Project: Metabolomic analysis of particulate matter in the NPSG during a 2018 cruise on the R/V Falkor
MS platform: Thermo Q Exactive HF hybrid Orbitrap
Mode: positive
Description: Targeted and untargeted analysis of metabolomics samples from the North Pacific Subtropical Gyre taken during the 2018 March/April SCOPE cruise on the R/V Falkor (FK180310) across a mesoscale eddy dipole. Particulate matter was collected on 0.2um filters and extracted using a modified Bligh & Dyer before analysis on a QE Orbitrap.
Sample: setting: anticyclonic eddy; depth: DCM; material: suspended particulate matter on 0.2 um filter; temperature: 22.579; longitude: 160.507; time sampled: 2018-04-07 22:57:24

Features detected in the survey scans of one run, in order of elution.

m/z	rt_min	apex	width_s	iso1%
131.118	20.43	7.4e4	6	-
294.873	20.45	1.7e5	15	-
253.962	20.45	1.3e5	18	-
97.077	20.46	1.2e5	4	-
266.929	20.48	1.3e5	24	-
110.072	20.48	1.2e5	335	-
64.987	20.48	8.4e4	14	-
142.967	20.49	1.4e5	9	-
834.286	20.49	1.2e5	15	-
544.828	20.49	9.5e4	12	-
613.840	20.49	7.6e4	13	-
398.841	20.50	1.4e5	32	-
124.004	20.50	9.2e4	7	-
352.876	20.50	8.1e4	10	-
103.956	20.50	8.0e4	6	-
678.774	20.52	2.1e5	5	-
802.819	20.52	1.6e5	19	-
865.286	20.52	1.3e5	6	-
444.873	20.52	9.9e4	12	-
168.066	20.52	9.8e4	18	-
61.975	20.52	9.6e4	11	-
186.912	20.52	8.8e4	11	-
129.062	20.53	1.8e5	20	-
60.056	20.53	1.3e5	19	-
99.056	20.53	9.5e4	7	-
399.874	20.55	2.2e5	7	-
854.796	20.55	1.7e5	10	-
444.855	20.55	1.4e5	23	-
123.100	20.55	1.2e5	12	-
60.064	20.55	1.0e5	6	-
94.547	20.55	1.0e5	12	-
400.870	20.56	1.9e5	20	-
128.817	20.56	1.2e5	14	-
209.942	20.56	9.7e4	9	-
454.842	20.58	1.5e5	22	-
237.110	20.59	1.2e5	14	-
761.796	20.61	1.4e5	20	-
781.804	20.61	1.2e5	20	-
571.348	20.61	9.1e4	10	-
359.896	20.62	9.3e4	6	-
480.821	20.64	2.1e5	31	-
254.932	20.65	1.6e5	34	-
233.991	20.65	1.4e5	30	-
629.843	20.67	1.6e5	7	-
372.893	20.67	1.5e5	48	-
803.284	20.67	1.3e5	6	-
506.874	20.67	1.3e5	9	-
678.816	20.67	1.3e5	16	-
505.841	20.67	1.2e5	4	-
591.858	20.68	1.6e5	32	-
790.823	20.68	1.4e5	9	-
604.321	20.68	1.1e5	6	-
443.904	20.68	1.1e5	34	-
740.817	20.68	1.1e5	20	-
102.092	20.68	1.0e5	25	-
186.918	20.70	1.5e5	46	-
549.805	20.71	1.9e5	26	-
748.832	20.71	1.8e5	26	-
683.327	20.71	1.6e5	11	-
737.780	20.71	1.5e5	7	-
111.040	20.71	1.2e5	4	-
783.778	20.73	1.5e5	13	-
558.825	20.73	1.4e5	18	-
98.072	20.73	1.3e5	50	-
253.962	20.73	7.2e4	4	-
183.102	20.74	1.1e5	5	-
80.050	20.74	1.0e5	14	-
668.293	20.74	8.5e4	4	-
504.837	20.76	2.2e5	63	-
647.782	20.76	1.3e5	22	-
112.076	20.77	1.0e5	6	-
755.816	20.79	2.3e5	27	-
253.105	20.79	2.1e5	60	-
111.092	20.79	1.4e5	16	-
832.313	20.79	1.3e5	14	-
529.357	20.79	1.2e5	16	-
485.830	20.80	1.2e5	6	-
266.865	20.80	1.1e5	6	-
509.347	20.80	1.1e5	11	-
209.942	20.80	9.9e4	8	-
69.045	20.80	9.4e4	12	-
834.285	20.82	1.6e5	12	-
110.071	20.82	1.1e5	6	-
525.852	20.82	1.1e5	7	-
805.760	20.82	1.0e5	12	-
398.846	20.82	1.0e5	10	-
124.076	20.82	9.9e4	4	-
611.806	20.83	1.9e5	32	-
642.807	20.83	1.7e5	13	-
726.789	20.83	1.7e5	6	-
556.851	20.83	1.1e5	7	-
567.843	20.85	2.1e5	18	-
589.825	20.85	2.1e5	41	-
571.348	20.85	1.8e5	16	-
629.843	20.85	1.6e5	21	-
846.748	20.85	1.5e5	6	-
542.321	20.85	1.4e5	16	-
444.855	20.85	1.4e5	7	-
571.810	20.85	1.3e5	7	-
784.745	20.85	1.3e5	9	-
